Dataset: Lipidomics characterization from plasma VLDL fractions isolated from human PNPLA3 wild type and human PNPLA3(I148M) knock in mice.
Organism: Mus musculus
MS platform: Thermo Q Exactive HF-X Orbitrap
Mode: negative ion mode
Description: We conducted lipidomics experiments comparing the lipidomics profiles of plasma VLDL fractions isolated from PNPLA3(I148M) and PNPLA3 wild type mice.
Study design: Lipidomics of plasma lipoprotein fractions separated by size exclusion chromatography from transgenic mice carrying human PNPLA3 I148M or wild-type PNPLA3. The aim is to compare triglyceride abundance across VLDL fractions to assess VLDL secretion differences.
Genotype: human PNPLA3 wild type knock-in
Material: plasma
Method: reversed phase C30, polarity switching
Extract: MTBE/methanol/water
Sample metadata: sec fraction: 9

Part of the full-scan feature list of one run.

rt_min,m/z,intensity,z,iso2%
6.55,248.8295,9.6e4,-,-
6.57,522.9106,1.1e5,-,-
6.57,490.8589,1.0e5,-,-
6.57,666.8449,7.0e4,-,-
6.57,619.8702,6.8e4,-,-
6.57,598.9225,5.5e4,-,-
6.58,224.9616,1.4e5,-,-
6.58,249.1181,1.2e5,-,-
6.58,446.9063,1.0e5,-,-
6.58,486.9524,9.4e4,-,-
6.58,670.8382,8.5e4,-,-
6.58,582.8830,6.8e4,-,-
6.60,506.8723,1.0e5,-,-
6.60,256.9555,8.0e4,-,-
6.60,838.9492,7.3e4,-,-
6.60,225.9081,5.3e4,-,-
6.61,519.9191,5.2e4,-,-
6.63,538.9268,2.0e5,-,-
6.63,586.8377,1.2e5,-,-
6.63,353.9546,6.1e4,-,-
6.64,508.8691,5.3e4,-,-
6.66,550.8806,1.8e5,-,-
6.66,794.9516,1.1e5,-,-
6.66,590.8323,8.6e4,-,-
6.66,480.9610,7.5e4,-,-
6.66,249.9635,6.5e4,-,-
6.67,536.8645,1.5e5,-,-
6.67,354.3020,1.1e5,-,-
6.69,472.9114,1.1e5,-,-
6.69,621.8680,9.4e4,-,-
6.69,243.0605,8.0e4,-,-
6.69,262.9896,7.3e4,-,-
6.70,538.8613,2.0e5,-,-
6.70,224.9590,1.3e5,-,-
6.70,492.8564,1.2e5,-,-
6.70,540.9239,1.2e5,-,-
6.70,248.7301,1.1e5,-,-
6.70,250.1603,9.8e4,-,-
6.70,247.7950,9.2e4,-,-
6.70,212.9649,8.9e4,-,-
6.70,564.8957,5.5e4,-,-
6.72,572.8215,7.0e4,-,-
6.72,623.8655,6.6e4,-,-
6.73,284.9429,7.8e4,-,-
6.73,249.9635,7.4e4,-,-
6.75,638.8130,1.1e5,-,-
6.75,471.9431,6.7e4,-,-
6.75,566.8928,6.3e4,-,-
6.76,249.0095,1.5e5,-,-
6.76,311.1692,1.2e5,-,-
6.76,838.9498,7.4e4,-,-
6.77,616.8708,1.4e5,-,-
6.77,844.9486,9.1e4,-,-
6.77,242.1766,7.6e4,-,-
6.77,585.9098,7.2e4,-,-
6.77,686.7896,6.4e4,-,-
6.79,245.9890,9.0e4,-,-
6.79,602.9164,5.6e4,-,-
6.79,570.8265,4.9e4,-,-
6.80,458.8949,1.2e5,-,-
6.80,666.8454,1.0e5,-,-
6.80,325.1846,1.0e5,-,-
6.80,619.8707,7.8e4,-,-
6.80,384.9486,7.0e4,-,-
6.82,249.9631,7.6e4,-,-
6.82,230.0416,6.4e4,-,-
6.83,574.8185,5.9e4,-,-
6.85,236.9298,9.2e4,-,-
6.85,736.5867,7.6e4,-,-
6.86,652.8291,1.7e5,-,-
6.86,224.9611,9.6e4,-,-
6.86,262.9897,9.0e4,-,-
6.86,670.8395,8.3e4,-,-
6.86,626.8562,7.2e4,-,-
6.86,737.5809,6.4e4,-,-
6.86,346.8842,6.0e4,-,-
6.88,346.9974,8.0e4,-,-
6.88,301.5237,5.9e4,-,-
6.89,494.8530,8.3e4,-,-
6.89,470.9132,7.4e4,-,-
6.89,353.9550,6.5e4,-,-
6.89,212.8819,5.2e4,-,-
6.91,554.8742,2.0e5,-,-
6.91,482.9581,1.8e5,-,-
6.91,589.9042,5.3e4,-,-
6.94,452.9234,1.0e5,-,-
6.94,249.1191,9.6e4,-,-
6.94,572.8222,5.8e4,-,-
6.95,582.9096,1.6e5,-,-
6.95,224.9568,1.4e5,-,-
6.95,456.8983,1.1e5,-,-
6.95,251.0918,9.8e4,-,-
6.95,574.8192,7.4e4,-,-
6.95,280.0899,5.8e4,-,-
6.97,484.9552,1.6e5,-,-
6.97,584.8414,9.8e4,-,-
6.97,201.0989,7.7e4,-,-
6.98,514.9218,1.5e5,-,-
6.98,250.9805,9.1e4,-,-
6.98,744.5994,6.3e4,-,-
7.00,245.9891,7.8e4,-,-
7.00,532.9319,6.9e4,-,-
7.00,544.8487,6.0e4,-,-
7.01,564.8955,4.9e4,-,-
7.03,506.8970,2.0e5,-,-
7.03,588.8356,1.1e5,-,-
7.03,284.9430,7.9e4,-,-
7.03,253.1448,6.2e4,-,-
7.04,640.8105,1.5e5,-,-
7.04,602.8542,1.2e5,-,-
7.04,763.6054,5.9e4,-,-
7.06,566.8927,8.5e4,-,-
7.07,330.1121,5.9e4,-,-
7.09,540.8580,1.5e5,-,-
7.09,570.8259,7.2e4,-,-
7.10,657.8271,5.3e4,-,-
7.12,224.9611,9.8e4,-,-
7.12,585.9105,7.1e4,-,-
7.13,250.9806,5.4e4,-,-
7.15,508.8931,1.1e5,-,-
7.15,249.9635,8.0e4,-,-
7.15,607.8526,7.1e4,-,-
7.15,229.0082,5.4e4,-,-
7.16,471.9432,5.4e4,-,-
7.16,590.8335,5.3e4,-,-
7.18,748.6217,6.3e4,-,-
7.19,536.9296,2.1e5,-,-
7.19,552.9429,1.5e5,-,-
7.19,727.6493,6.7e4,-,-
7.21,500.9068,1.3e5,-,-
7.21,237.0758,8.0e4,-,-
7.22,249.0097,1.5e5,-,-
7.22,346.9974,9.2e4,-,-
7.22,467.9491,6.7e4,-,-
7.23,465.3052,1.6e5,-,-
7.23,576.8827,1.4e5,-,-
7.23,466.9450,1.2e5,-,-
7.23,376.0681,8.9e4,-,-
7.23,384.9487,6.9e4,-,-
7.23,267.0680,6.7e4,-,-
7.23,589.9042,6.1e4,-,-
7.23,230.0415,6.0e4,-,-
7.25,262.9897,9.4e4,-,-
7.25,243.0605,8.6e4,-,-
7.25,508.8695,5.6e4,-,-
7.26,550.9455,1.5e5,-,-
7.26,248.7298,1.2e5,-,-
7.26,690.7842,9.2e4,-,-
7.26,357.1168,6.0e4,-,-
7.26,538.8381,5.4e4,-,-
7.29,610.8432,1.4e5,-,-
7.29,556.8716,1.0e5,-,-
7.29,623.8654,9.8e4,-,-
7.29,504.8775,7.7e4,-,-
7.29,242.1767,7.5e4,-,-
7.31,534.9317,1.4e5,-,-
7.31,224.9596,1.3e5,-,-
7.31,634.8812,1.3e5,-,-
7.31,248.8291,1.1e5,-,-
7.31,554.9393,1.1e5,-,-
7.31,372.1141,1.1e5,-,-
7.31,250.1608,1.0e5,-,-
7.31,571.8941,6.5e4,-,-
7.32,471.9436,5.6e4,-,-
7.34,568.8930,1.7e5,-,-
7.34,587.9070,9.7e4,-,-
7.34,794.6340,7.3e4,-,-
7.34,396.8918,6.7e4,-,-
7.34,244.1141,6.4e4,-,-
7.34,372.1276,5.2e4,-,-
7.35,743.5964,1.3e5,1,-
7.35,369.1033,5.7e4,-,-
7.37,256.9555,7.8e4,-,-
7.37,666.8450,7.1e4,-,-
7.37,519.9195,5.5e4,-,-
7.38,590.8981,1.2e5,-,-
7.38,542.8538,9.2e4,-,-
7.38,480.9609,6.8e4,-,-
7.38,470.9135,6.6e4,-,-
7.38,638.8746,6.4e4,-,-
7.40,239.0672,6.4e4,-,-
7.41,642.8077,1.6e5,-,-
7.41,762.6032,1.2e5,-,-
7.41,248.8317,9.8e4,-,-
7.41,247.7946,7.5e4,-,-
7.43,226.9656,8.7e4,-,-
7.43,585.9098,6.4e4,-,-
7.43,655.8295,5.5e4,-,-
7.44,472.9363,1.1e5,-,-
7.44,756.9457,5.6e4,-,-
7.46,242.1767,8.6e4,-,-
7.46,600.9195,8.5e4,-,-
7.46,727.6497,6.7e4,-,-
7.47,624.8594,1.7e5,-,-
7.47,248.7301,1.1e5,-,-
7.47,231.0485,5.5e4,-,-
7.48,658.8205,1.4e5,-,-
7.48,353.9551,6.3e4,-,-
7.48,267.0679,5.9e4,-,-
7.50,598.9227,1.1e5,-,-
7.50,571.8941,6.9e4,-,-
7.50,532.9321,6.8e4,-,-
7.50,237.0757,6.0e4,-,-
7.50,574.8186,5.4e4,-,-
7.51,636.8784,1.0e5,-,-
7.51,644.8048,9.8e4,-,-
7.51,844.9489,7.0e4,-,-
7.51,250.9804,6.9e4,-,-
7.51,415.9255,6.7e4,-,-
7.51,236.9300,6.6e4,-,-
7.51,605.8550,6.5e4,-,-
7.53,632.8836,1.2e5,-,-
7.53,794.9523,7.8e4,-,-
7.53,357.1169,6.4e4,-,-
7.54,249.9640,1.0e5,-,-
7.54,284.9430,7.7e4,-,-
7.54,230.0415,7.5e4,-,-
7.56,301.5256,5.7e4,-,-
7.56,815.6048,5.4e4,-,-
7.57,735.5831,1.6e5,-,-
7.57,244.1139,8.0e4,-,-
7.57,650.8317,7.1e4,-,-
7.59,670.8388,9.0e4,-,-
7.59,763.6058,7.2e4,-,-
7.62,359.1083,9.4e4,-,-
7.62,330.1120,8.3e4,-,-
7.62,548.8832,6.7e4,-,-
7.62,692.7807,6.1e4,-,-
7.62,357.0648,5.1e4,-,-
7.62,424.8888,5.0e4,-,-
7.63,245.9890,1.0e5,-,-
7.63,249.1207,8.7e4,-,-
7.63,229.0082,6.6e4,-,-
7.63,744.5994,5.9e4,-,-
7.65,452.9235,9.3e4,-,-
7.66,793.6303,1.5e5,1,-
7.66,284.9430,8.2e4,-,-
7.66,299.0981,6.5e4,-,-
7.68,480.9617,6.0e4,-,-
7.69,248.7301,1.2e5,-,-
7.71,736.5867,9.3e4,-,-
7.71,506.8722,7.1e4,-,-
7.71,756.9475,6.2e4,-,-
7.71,212.8820,5.9e4,-,-
7.71,285.9094,5.1e4,-,-
7.72,256.9556,7.5e4,-,-
7.72,666.8453,7.1e4,-,-
7.72,249.2137,6.7e4,-,-
7.75,508.8692,5.5e4,-,-
7.76,532.9315,6.6e4,-,-
7.76,686.7908,5.8e4,-,-
7.76,460.8923,5.2e4,-,-
7.78,311.1692,8.7e4,-,-
7.78,372.1274,5.7e4,-,-
7.79,201.0989,8.2e4,-,-
7.79,267.0681,7.2e4,-,-
7.79,294.1795,6.0e4,-,-
7.81,248.9371,1.5e5,-,-
7.81,490.8587,7.7e4,-,-
7.81,737.5819,6.4e4,-,-
7.81,572.8225,6.1e4,-,-
7.82,249.0096,1.5e5,-,-
7.82,249.9638,9.0e4,-,-
7.82,688.9582,5.7e4,-,-
7.82,571.8930,5.1e4,-,-
7.84,582.8831,7.2e4,-,-
7.85,508.8938,5.3e4,-,-
7.90,249.1171,9.7e4,-,-
7.90,346.9977,8.0e4,-,-
7.90,727.6498,7.0e4,-,-
7.90,282.9428,5.9e4,-,-
7.91,294.9540,6.9e4,-,-
7.93,224.9586,1.2e5,-,-
7.93,248.8275,9.8e4,-,-
7.93,330.1120,6.8e4,-,-
7.93,376.0681,6.0e4,-,-
7.93,362.8763,5.1e4,-,-
7.94,301.5247,6.6e4,-,-
7.94,794.9518,6.5e4,-,-
7.94,554.9398,5.9e4,-,-
7.94,396.8919,5.8e4,-,-
7.94,519.9200,5.0e4,-,-
7.96,688.7874,7.0e4,-,-
8.00,619.8701,6.2e4,-,-
8.00,548.9481,5.7e4,-,-
8.01,250.1604,9.4e4,-,-
8.01,299.0981,7.2e4,-,-
8.01,600.9195,7.2e4,-,-
8.01,237.0756,5.3e4,-,-
8.03,492.8562,9.0e4,-,-
8.03,284.9430,8.5e4,-,-
8.03,244.1140,7.8e4,-,-
8.03,210.8840,7.6e4,-,-
8.03,456.8982,7.6e4,-,-
8.04,229.0083,6.3e4,-,-
8.06,372.1140,7.7e4,-,-
8.06,342.0536,6.6e4,-,-
8.06,460.8919,6.0e4,-,-
8.06,369.8787,5.9e4,-,-
8.06,231.0486,5.8e4,-,-
8.07,458.8947,7.1e4,-,-
8.07,490.8589,6.6e4,-,-
8.07,582.8831,5.9e4,-,-
8.09,838.9488,7.6e4,-,-
8.09,384.9487,7.6e4,-,-
8.09,212.9648,7.0e4,-,-
8.09,250.9805,6.8e4,-,-
8.09,346.9976,6.2e4,-,-
8.09,508.8938,5.1e4,-,-
8.09,688.9573,4.8e4,-,-
8.10,576.8829,8.4e4,-,-
8.10,247.7948,8.3e4,-,-
8.10,353.9550,8.2e4,-,-
8.12,343.1243,7.4e4,-,-
8.12,294.9540,5.6e4,-,-
8.12,644.8046,5.0e4,-,-
8.15,773.6432,5.6e4,-,-
8.18,756.9453,5.8e4,-,-
8.19,253.1450,8.9e4,-,-
8.19,548.8830,7.9e4,-,-
8.19,486.9526,5.0e4,-,-
8.21,242.1766,8.6e4,-,-
8.21,668.8423,6.6e4,-,-
8.22,330.1121,7.6e4,-,-
8.22,201.0989,6.1e4,-,-
8.24,248.8296,1.1e5,-,-
8.24,688.7873,7.0e4,-,-
8.25,230.0415,6.1e4,-,-
8.27,456.8983,8.7e4,-,-
8.27,237.0758,6.7e4,-,-
8.27,301.5251,6.5e4,-,-
8.28,794.9523,5.9e4,-,-
8.28,534.8668,5.2e4,-,-
8.29,636.8786,8.4e4,-,-
8.29,249.1207,7.9e4,-,-
8.31,248.9349,1.1e5,-,-
8.31,542.8544,8.2e4,-,-
8.31,359.1083,7.9e4,-,-
8.31,490.8586,6.2e4,-,-
8.32,367.1358,6.1e4,-,-
8.32,372.1273,5.2e4,-,-
8.34,773.6431,1.0e5,-,-
8.34,244.1139,8.5e4,-,-
8.34,762.6027,7.3e4,-,-
8.34,299.0981,6.9e4,-,-
8.34,294.9541,6.0e4,-,-
8.35,212.9790,1.2e5,-,-
8.37,668.8426,6.4e4,-,-
8.37,301.5256,5.9e4,-,-
8.37,598.9222,5.6e4,-,-
8.38,249.9640,1.3e5,-,-
8.38,231.0484,5.8e4,-,-
8.38,209.1543,5.3e4,-,-
8.38,600.9190,5.1e4,-,-
8.40,486.9523,7.4e4,-,-
8.40,540.9239,7.3e4,-,-
8.41,534.9317,8.3e4,-,-
8.41,249.1176,8.3e4,-,-
8.41,249.2142,7.4e4,-,-
8.43,576.8830,4.8e4,-,-
8.44,396.8917,5.9e4,-,-
8.46,562.8745,2.0e5,-,-
8.46,248.9367,1.7e5,-,-
8.46,369.8790,1.1e5,-,-
8.46,256.9555,8.6e4,-,-
8.46,317.0967,5.0e4,-,-
8.47,441.7868,1.9e5,-,-
8.47,537.7701,1.8e5,-,-
8.47,424.8890,1.8e5,-,-
8.47,285.9092,1.3e5,-,-
8.47,202.9287,9.7e4,-,-
8.47,222.8782,6.0e4,-,-
8.50,224.9548,1.5e5,-,-
8.52,762.6027,7.3e4,-,-
8.52,607.8523,5.9e4,-,-
8.55,201.0989,7.8e4,-,-
8.55,359.1079,7.6e4,-,-
8.55,573.8916,6.8e4,-,-
8.55,362.9414,6.7e4,-,-
8.55,403.0933,6.4e4,-,-
8.56,743.5955,7.5e4,-,-
8.59,243.0605,7.1e4,-,-
8.59,458.8949,5.9e4,-,-
8.60,456.8981,5.8e4,-,-
8.62,621.8673,5.7e4,-,-
8.62,346.9974,5.4e4,-,-
8.63,248.7297,1.1e5,-,-
8.63,571.8932,5.7e4,-,-
8.66,250.1599,7.4e4,-,-
8.66,773.6439,6.8e4,-,-
8.69,838.9481,5.8e4,-,-
8.71,244.1140,6.1e4,-,-
8.71,658.8205,6.0e4,-,-
8.71,384.9485,5.9e4,-,-
8.72,638.8131,8.1e4,-,-
8.72,267.0680,6.8e4,-,-
8.72,588.8351,5.7e4,-,-
8.74,248.9367,1.6e5,-,-
8.74,230.0414,7.0e4,-,-
8.74,688.9582,5.7e4,-,-
